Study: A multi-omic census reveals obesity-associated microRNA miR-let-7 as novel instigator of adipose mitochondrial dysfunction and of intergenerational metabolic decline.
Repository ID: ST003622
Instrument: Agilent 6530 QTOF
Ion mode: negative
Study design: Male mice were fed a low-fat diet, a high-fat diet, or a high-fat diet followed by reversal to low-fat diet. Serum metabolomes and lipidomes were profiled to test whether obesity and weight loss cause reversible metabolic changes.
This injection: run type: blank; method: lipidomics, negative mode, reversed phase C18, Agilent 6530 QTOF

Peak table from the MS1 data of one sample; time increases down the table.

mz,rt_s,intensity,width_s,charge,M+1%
179.064,626,1.4e3,2,-,-
469.210,626,1.3e3,12,-,-
464.139,626,9.7e2,24,-,-
396.993,626,1.2e3,9,-,-
553.026,627,1.1e3,14,-,-
157.126,627,1.0e3,12,-,-
889.000,627,9.1e2,18,-,-
353.209,627,1.4e3,20,-,-
1036.999,627,1.2e3,14,-,-
839.020,627,1.2e3,24,-,-
383.178,628,1.7e3,37,-,-
745.015,628,1.3e3,6,-,-
961.035,628,1.0e3,6,-,-
520.971,628,1.7e3,35,-,-
240.100,628,1.6e3,35,-,-
239.002,628,1.5e3,20,-,-
745.003,628,1.4e3,33,-,-
353.205,628,1.2e3,5,-,-
181.074,628,1.2e3,9,-,-
611.025,628,1.1e3,8,-,-
155.032,629,1.5e3,10,-,-
906.855,629,1.2e3,6,1,76
381.170,629,1.0e3,7,-,-
499.038,629,1.6e3,6,-,-
301.014,629,1.3e3,12,-,-
499.174,629,1.3e3,23,-,-
142.119,629,1.1e3,6,-,-
292.032,629,1.0e3,17,-,-
374.028,629,9.6e2,5,-,-
688.999,629,9.5e2,15,-,-
221.005,630,1.3e3,5,-,-
241.220,630,1.1e3,23,-,-
255.014,630,1.0e3,6,-,-
203.106,630,1.0e3,6,-,-
854.998,630,9.7e2,29,-,-
465.016,630,1.2e3,48,-,-
303.005,630,1.2e3,11,-,-
581.029,630,1.1e3,5,-,-
874.999,630,9.5e2,21,-,-
472.008,631,1.3e3,18,-,-
156.032,631,9.2e2,28,-,-
269.248,631,1.2e3,4,-,-
540.006,631,1.0e3,12,-,-
827.013,631,9.7e2,3,-,-
297.247,632,1.2e3,12,-,-
717.025,632,9.8e2,20,-,-
203.033,632,1.6e3,8,-,-
382.137,632,1.1e3,19,-,-
663.020,632,1.1e3,13,-,-
471.033,633,1.7e3,33,-,-
282.978,633,1.4e3,26,-,-
337.235,633,1.1e3,3,-,-
538.026,633,9.6e2,24,-,-
179.061,633,1.6e3,22,-,-
239.005,633,1.2e3,7,-,-
553.034,633,1.0e3,2,-,-
605.005,634,1.6e3,28,-,-
299.146,634,1.6e3,5,-,-
226.000,635,1.4e3,10,-,-
663.027,635,9.8e2,2,-,-
793.000,635,9.4e2,16,-,-
421.160,635,1.6e3,44,-,-
401.139,635,1.2e3,25,-,-
146.976,635,1.1e3,17,-,-
160.065,635,1.0e3,6,-,-
908.986,635,9.4e2,5,-,-
367.011,636,1.3e3,14,-,-
423.137,636,1.2e3,19,-,-
769.002,636,1.1e3,10,-,-
383.015,636,1.2e3,15,-,-
777.616,636,1.1e3,22,-,-
157.086,636,1.1e3,8,-,-
480.978,636,1.0e3,6,-,-
643.219,636,9.1e2,39,-,-
469.204,637,1.3e3,7,-,-
422.999,637,1.2e3,50,-,-
379.087,637,1.1e3,5,-,-
456.024,637,1.0e3,8,-,-
171.101,637,1.4e3,14,-,-
464.135,637,1.0e3,16,-,-
657.023,637,9.6e2,17,-,-
499.032,638,1.5e3,7,-,-
233.032,638,1.3e3,12,-,-
381.172,638,1.2e3,4,-,-
580.397,638,1.2e3,50,-,-
651.002,638,1.1e3,3,-,-
128.037,638,9.9e2,4,-,-
990.989,638,9.2e2,24,-,-
441.261,638,9.9e2,4,-,-
793.012,638,9.7e2,6,-,-
151.003,638,1.6e3,79,-,-
469.209,638,1.3e3,2,-,-
504.135,638,1.1e3,33,-,-
769.006,638,1.1e3,11,-,-
384.939,638,9.9e2,15,-,-
363.144,638,9.2e2,6,-,-
221.001,639,1.7e3,26,-,-
383.176,639,1.7e3,11,-,-
499.039,639,1.6e3,8,-,-
192.963,639,1.4e3,55,-,-
822.790,639,1.2e3,9,1,65
421.165,639,1.1e3,3,-,-
377.099,639,1.1e3,18,-,-
553.032,639,1.1e3,4,-,-
171.098,639,1.1e3,3,-,-
226.984,639,1.0e3,2,-,-
620.029,639,1.0e3,24,-,-
538.030,639,9.8e2,5,-,-
301.011,639,1.4e3,8,-,-
958.970,639,1.1e3,64,-,-
553.024,639,1.1e3,5,-,-
297.086,640,1.7e3,23,-,-
946.896,640,1.5e3,4,1,75
472.013,640,1.2e3,10,-,-
308.007,640,1.0e3,13,-,-
611.026,640,1.0e3,5,-,-
581.027,640,1.3e3,3,-,-
159.116,640,1.3e3,3,-,-
311.173,640,1.2e3,20,-,-
157.124,640,1.1e3,7,-,-
663.025,641,1.3e3,3,-,-
226.985,641,1.1e3,4,-,-
160.063,641,9.9e2,6,-,-
282.981,641,1.7e3,6,-,-
101.022,641,1.5e3,3,-,-
373.202,641,1.0e3,14,-,-
202.990,641,9.4e2,6,-,-
375.182,642,1.5e3,105,-,-
239.003,642,1.2e3,8,-,-
636.011,642,9.4e2,12,-,-
301.014,642,1.5e3,14,-,-
382.139,642,1.0e3,9,-,-
385.004,642,9.8e2,24,-,-
297.090,643,1.4e3,5,-,-
930.978,643,9.2e2,4,-,-
908.994,643,9.1e2,5,-,-
529.014,643,1.5e3,4,-,-
511.021,643,1.4e3,58,-,-
170.013,643,9.2e2,18,-,-
529.027,644,1.3e3,8,-,-
195.995,644,1.0e3,6,-,-
181.071,644,9.9e2,9,-,-
238.999,644,1.5e3,9,-,-
401.145,644,1.0e3,4,-,-
650.994,644,9.5e2,26,-,-
855.005,644,9.2e2,6,-,-
553.031,645,1.3e3,5,-,-
961.039,645,1.2e3,9,-,-
792.862,645,9.9e2,18,-,-
274.967,645,1.4e3,30,-,-
478.995,645,1.2e3,10,-,-
374.020,645,1.0e3,2,-,-
493.020,645,1.0e3,4,-,-
309.178,646,1.6e3,8,-,-
299.152,646,1.4e3,4,-,-
138.024,646,1.1e3,22,-,-
182.996,646,1.1e3,5,-,-
297.087,647,1.7e3,37,-,-
374.028,647,1.1e3,2,-,-
456.025,647,9.3e2,8,-,-
159.115,647,1.3e3,6,-,-
192.964,647,1.1e3,10,-,-
383.013,647,1.0e3,5,-,-
157.087,647,1.0e3,11,-,-
241.098,647,9.8e2,4,-,-
340.128,648,1.2e3,4,-,-
284.271,648,1.2e3,44,-,-
909.006,648,9.9e2,2,-,-
292.025,648,9.4e2,5,-,-
932.986,648,9.1e2,5,-,-
423.137,648,1.3e3,7,-,-
472.014,648,1.2e3,9,-,-
948.997,648,1.2e3,14,-,-
499.174,648,1.1e3,32,-,-
261.138,648,9.7e2,9,-,-
410.316,648,9.1e2,22,-,-
301.010,649,1.7e3,10,-,-
182.992,649,1.6e3,3,-,-
687.008,649,1.6e3,15,-,-
560.995,649,1.4e3,57,-,-
161.048,649,9.9e2,19,-,-
195.998,649,9.6e2,8,-,-
930.987,649,9.5e2,5,-,-
934.884,649,9.3e2,7,-,-
465.018,649,1.5e3,26,-,-
745.007,649,1.4e3,16,-,-
99.010,649,1.1e3,11,-,-
271.090,649,1.1e3,13,-,-
474.406,649,9.1e2,38,-,-
363.252,650,1.1e3,85,-,-
629.019,650,1.1e3,31,-,-
403.122,651,1.3e3,22,-,-
179.064,651,1.3e3,3,-,-
422.999,651,1.2e3,24,-,-
297.246,651,1.1e3,10,-,-
219.013,651,1.2e3,3,-,-
160.063,651,1.2e3,21,-,-
717.026,651,1.1e3,19,-,-
441.258,651,1.1e3,9,-,-
203.105,651,1.0e3,8,-,-
486.994,651,9.4e2,38,-,-
337.232,652,1.4e3,13,-,-
702.022,652,9.9e2,5,-,-
240.982,652,1.5e3,11,-,-
303.004,652,1.4e3,29,-,-
233.036,652,1.3e3,18,-,-
367.006,653,1.5e3,9,-,-
195.086,653,1.3e3,7,-,-
464.140,653,1.1e3,9,-,-
745.011,653,1.2e3,11,-,-
102.937,653,1.0e3,4,-,-
478.991,654,1.4e3,3,-,-
379.094,654,9.1e2,5,-,-
381.228,654,1.1e3,15,-,-
551.221,654,1.0e3,13,-,-
202.073,654,9.7e2,6,-,-
282.979,655,1.7e3,23,-,-
915.013,655,1.2e3,39,-,-
157.126,655,1.1e3,18,-,-
896.987,655,9.4e2,43,-,-
921.009,655,9.2e2,5,-,-
908.997,655,9.1e2,13,-,-
827.002,655,1.2e3,22,-,-
936.998,655,9.6e2,2,-,-
274.965,656,1.1e3,9,-,-
271.092,656,1.1e3,11,-,-
489.290,656,1.1e3,22,-,-
139.009,656,1.1e3,5,-,-
469.285,656,1.1e3,6,-,-
793.004,656,9.4e2,7,-,-
179.065,656,1.3e3,10,-,-
769.001,656,1.2e3,8,-,-
363.255,656,1.0e3,17,-,-
203.106,657,1.0e3,8,-,-
221.001,657,1.7e3,6,-,-
423.135,657,1.3e3,4,-,-
242.067,657,9.3e2,4,-,-
687.011,658,1.5e3,8,-,-
181.074,658,1.1e3,26,-,-
464.136,658,1.1e3,12,-,-
241.094,658,1.1e3,6,-,-
396.988,658,1.0e3,11,-,-
629.012,658,9.8e2,4,-,-
274.968,659,1.4e3,19,-,-
611.014,659,1.1e3,14,-,-
875.001,659,1.0e3,6,-,-
693.012,659,9.6e2,8,-,-
219.010,659,1.7e3,76,-,-
240.983,659,1.6e3,28,-,-
538.027,659,1.1e3,29,-,-
499.166,659,1.0e3,6,-,-
171.102,660,1.2e3,7,-,-
373.207,660,9.1e2,13,-,-
415.310,660,1.5e3,103,-,-
792.027,660,1.4e3,45,-,-
865.024,660,1.2e3,44,-,-
520.911,660,1.2e3,6,-,-
547.023,660,9.2e2,4,-,-
915.013,661,1.4e3,25,-,-
359.190,661,1.2e3,18,-,-
381.231,661,1.2e3,9,-,-
732.994,661,9.7e2,22,-,-
255.013,661,9.6e2,5,-,-
385.001,661,9.5e2,4,-,-
389.029,661,1.6e3,7,-,-
529.026,661,1.4e3,6,-,-
297.246,661,1.2e3,11,-,-
554.013,661,1.1e3,21,-,-
192.964,661,1.0e3,22,-,-
793.007,661,9.9e2,4,-,-
880.040,661,9.5e2,19,-,-
936.989,661,9.1e2,8,-,-
948.902,662,1.3e3,6,-,-
225.999,662,1.3e3,26,-,-
337.237,662,1.2e3,6,-,-
483.147,662,1.1e3,3,-,-
285.033,662,1.0e3,7,-,-
212.102,662,9.4e2,25,-,-
792.997,662,9.3e2,9,-,-
958.981,662,1.2e3,7,-,-
401.143,662,1.0e3,8,-,-
269.242,662,9.3e2,4,-,-
974.949,662,9.1e2,11,-,-
367.009,663,1.3e3,4,-,-
504.136,663,9.7e2,22,-,-
417.323,663,9.3e2,26,-,-
463.187,663,9.8e2,4,-,-
421.162,664,1.7e3,38,-,-
240.100,664,1.5e3,4,-,-
202.034,664,1.3e3,12,-,-
389.037,664,1.6e3,5,-,-
128.039,664,1.1e3,4,-,-
182.996,664,9.5e2,8,-,-
1080.979,664,9.4e2,12,-,-
363.141,664,9.3e2,8,-,-
528.452,664,9.1e2,15,-,-
449.010,665,1.7e3,6,-,-
581.034,665,1.5e3,42,-,-
142.119,665,1.2e3,4,-,-
704.003,665,1.1e3,7,-,-
441.255,665,9.6e2,10,-,-
636.012,665,9.6e2,10,-,-
340.128,665,1.3e3,24,-,-
234.980,665,1.1e3,60,-,-
657.023,665,9.8e2,10,-,-
363.250,666,9.5e2,4,-,-
134.050,666,1.5e3,78,-,-
301.012,666,1.5e3,33,-,-
469.206,666,1.5e3,3,-,-
195.088,666,1.2e3,4,-,-
382.133,666,1.1e3,8,-,-
702.028,666,1.1e3,25,-,-
1037.007,667,1.4e3,42,-,-
423.135,667,1.3e3,7,-,-
238.999,667,1.3e3,4,-,-
138.024,667,1.2e3,11,-,-
611.012,667,1.1e3,4,-,-
299.191,667,1.0e3,8,-,-
385.007,667,9.8e2,6,-,-
130.949,667,1.2e3,57,-,-
760.977,667,1.0e3,4,-,-
554.017,667,9.5e2,2,-,-
307.034,668,1.7e3,7,-,-
226.002,668,1.3e3,14,-,-
367.361,668,9.7e2,15,-,-
269.251,668,1.3e3,10,-,-
529.018,668,1.3e3,8,-,-
116.933,668,9.5e2,6,-,-
656.889,668,9.5e2,46,-,-
792.023,669,1.5e3,9,-,-
221.004,669,1.5e3,11,-,-
663.034,669,1.4e3,5,-,-
890.971,669,1.1e3,17,-,-
481.171,669,9.3e2,31,-,-
311.172,669,1.7e3,22,-,-
769.003,669,1.1e3,13,-,-
397.230,669,1.1e3,68,-,-
793.015,669,9.9e2,5,-,-
160.062,670,9.4e2,4,-,-
337.234,670,1.4e3,20,-,-
146.974,670,1.4e3,34,-,-
859.010,670,1.3e3,112,-,-
284.272,670,1.2e3,23,-,-
195.085,670,1.0e3,3,-,-
493.025,670,9.9e2,71,-,-
156.034,670,9.5e2,8,-,-
233.033,671,1.7e3,36,-,-
478.994,671,1.4e3,19,-,-
471.038,671,1.3e3,4,-,-
962.915,671,9.3e2,7,-,-
605.005,671,1.7e3,23,-,-
456.026,671,1.2e3,24,-,-
575.024,671,9.4e2,6,-,-
454.119,672,1.2e3,9,-,-
396.993,672,9.9e2,7,-,-
415.307,672,1.4e3,4,-,-
538.024,672,1.2e3,11,-,-
489.290,672,1.1e3,8,-,-
629.013,672,9.8e2,4,-,-
270.090,672,9.6e2,4,-,-
226.985,673,1.2e3,8,-,-
921.017,673,9.1e2,7,-,-
1012.984,673,1.1e3,4,-,-
363.254,673,1.0e3,7,-,-
814.999,673,9.3e2,8,-,-
308.003,674,1.4e3,39,-,-
297.154,674,1.0e3,13,-,-
271.092,674,1.0e3,4,-,-
239.002,674,1.5e3,12,-,-
949.003,674,1.3e3,16,-,-
1080.970,674,9.6e2,11,-,-
253.035,675,1.6e3,2,-,-
139.012,675,1.1e3,4,-,-
181.073,675,1.2e3,8,-,-
367.011,675,1.2e3,6,-,-
629.022,675,1.0e3,6,-,-
202.036,676,1.4e3,6,-,-
381.165,676,1.2e3,4,-,-
422.995,676,9.8e2,4,-,-
157.087,676,1.0e3,7,-,-
160.064,676,9.7e2,6,-,-
377.093,676,9.4e2,5,-,-
382.133,676,9.4e2,4,-,-
663.017,677,1.3e3,4,-,-
997.005,677,1.1e3,18,-,-
403.124,677,1.1e3,5,-,-
226.987,677,1.1e3,5,-,-
704.012,677,9.7e2,22,-,-
894.995,677,1.1e3,8,-,-
171.138,677,1.0e3,6,-,-
241.097,678,1.1e3,14,-,-
292.037,678,9.2e2,4,-,-
423.139,678,1.3e3,4,-,-
948.993,678,1.2e3,3,-,-
465.014,678,1.1e3,3,-,-
415.313,678,1.1e3,4,-,-
739.009,678,1.0e3,12,-,-
171.101,679,1.3e3,7,-,-
769.007,679,1.2e3,4,-,-
299.200,679,9.8e2,3,-,-
